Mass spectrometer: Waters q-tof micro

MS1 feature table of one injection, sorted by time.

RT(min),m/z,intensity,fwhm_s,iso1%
7.23,731.615,2.5e3,1,-
7.23,936.778,2.0e3,2,-
7.23,191.179,2.0e3,3,-
7.23,205.196,1.4e3,2,-
7.24,816.707,4.8e3,3,74
7.24,752.675,4.1e3,4,47
7.24,757.639,1.9e3,3,-
7.24,189.165,1.6e3,2,-
7.24,994.786,1.5e3,1,44
7.24,573.488,2.4e3,6,56
7.24,821.662,2.4e3,2,45
7.24,203.179,2.1e3,4,-
7.24,860.744,1.9e3,3,-
7.24,175.148,1.4e3,4,-
7.24,721.524,1.4e3,2,-
7.24,590.499,1.5e3,3,-
7.25,338.342,3.6e3,34,-
7.25,1158.014,2.5e3,2,31
7.25,285.257,1.7e3,4,-
7.25,790.684,1.5e3,3,-
7.26,1155.999,7.1e3,3,87
7.26,149.024,4.8e3,45,-
7.26,664.456,3.6e3,9,24
7.26,161.133,2.7e3,3,-
7.26,1056.833,2.4e3,4,91
7.26,584.537,2.3e3,2,39
7.26,1151.047,1.9e3,2,93
7.26,257.225,1.9e3,3,-
7.26,147.117,1.6e3,3,-
7.26,968.770,1.6e3,3,-
7.27,1004.803,8.0e3,3,61
7.27,680.695,3.1e3,3,-
7.27,702.676,1.8e3,2,-
7.27,944.774,2.0e3,8,-
7.27,804.707,1.4e3,3,-
7.28,908.731,1.8e3,2,-
7.28,923.733,1.4e3,2,-
7.28,798.691,1.4e3,3,-
7.28,722.507,1.3e3,5,-
7.28,951.756,2.3e3,3,30
7.28,869.740,2.7e3,5,-
7.28,601.516,2.0e3,4,-
7.28,891.771,1.4e3,1,-
7.29,576.507,2.1e3,2,51
7.29,1002.789,1.8e3,2,64
7.29,599.497,1.4e3,2,-
7.29,950.752,4.2e3,3,-
7.29,976.765,3.7e3,3,65
7.29,752.684,1.6e3,2,-
7.29,842.721,4.2e3,4,80
7.29,890.748,3.5e3,1,73
7.30,847.677,2.6e3,3,-
7.30,868.738,3.6e3,10,-
7.30,883.744,1.6e3,4,79
7.30,573.485,1.4e3,2,-
7.30,889.661,2.0e3,2,-
7.30,944.761,1.8e3,3,-
7.30,873.643,1.6e3,1,-
7.30,909.786,1.4e3,3,-
7.31,1033.839,1.1e4,4,37
7.31,978.786,2.4e3,1,-
7.31,898.616,1.5e3,1,-
7.31,724.687,3.2e3,1,39
7.31,873.692,2.5e3,5,58
7.32,750.696,2.1e3,2,62
7.32,729.628,2.0e3,3,53
7.32,837.635,1.9e3,2,67
7.32,817.706,1.8e3,4,-
7.32,843.722,2.0e3,1,-
7.32,979.781,1.6e3,2,-
7.32,863.648,2.3e3,4,-
7.32,821.659,1.9e3,3,-
7.32,857.714,1.9e3,2,-
7.33,745.604,1.5e3,5,-
7.33,909.765,1.6e3,1,-
7.33,547.478,1.6e3,3,-
7.33,745.615,1.5e3,2,-
7.33,1058.851,8.6e3,3,66
7.33,936.782,1.3e3,4,-
7.34,899.697,2.2e3,2,-
7.34,924.736,3.3e3,2,-
7.34,1018.741,1.5e3,3,-
7.34,573.491,1.4e3,2,-
7.35,889.663,1.8e3,4,-
7.35,916.683,1.6e3,8,64
7.35,896.761,1.5e3,1,62
7.35,960.821,1.4e3,2,92
7.35,870.731,1.5e3,3,-
7.36,935.779,1.8e3,3,-
7.36,899.711,2.6e3,4,-
7.37,934.876,2.0e3,3,-
7.37,996.799,1.9e3,3,100
7.37,703.615,1.6e3,2,-
7.37,719.597,1.5e3,2,-
7.37,721.506,3.4e3,28,-
7.37,813.637,1.1e4,6,58
7.37,833.725,8.3e3,3,52
7.37,724.683,2.1e3,2,-
7.38,797.662,1.1e4,3,59
7.38,859.745,3.1e3,2,57
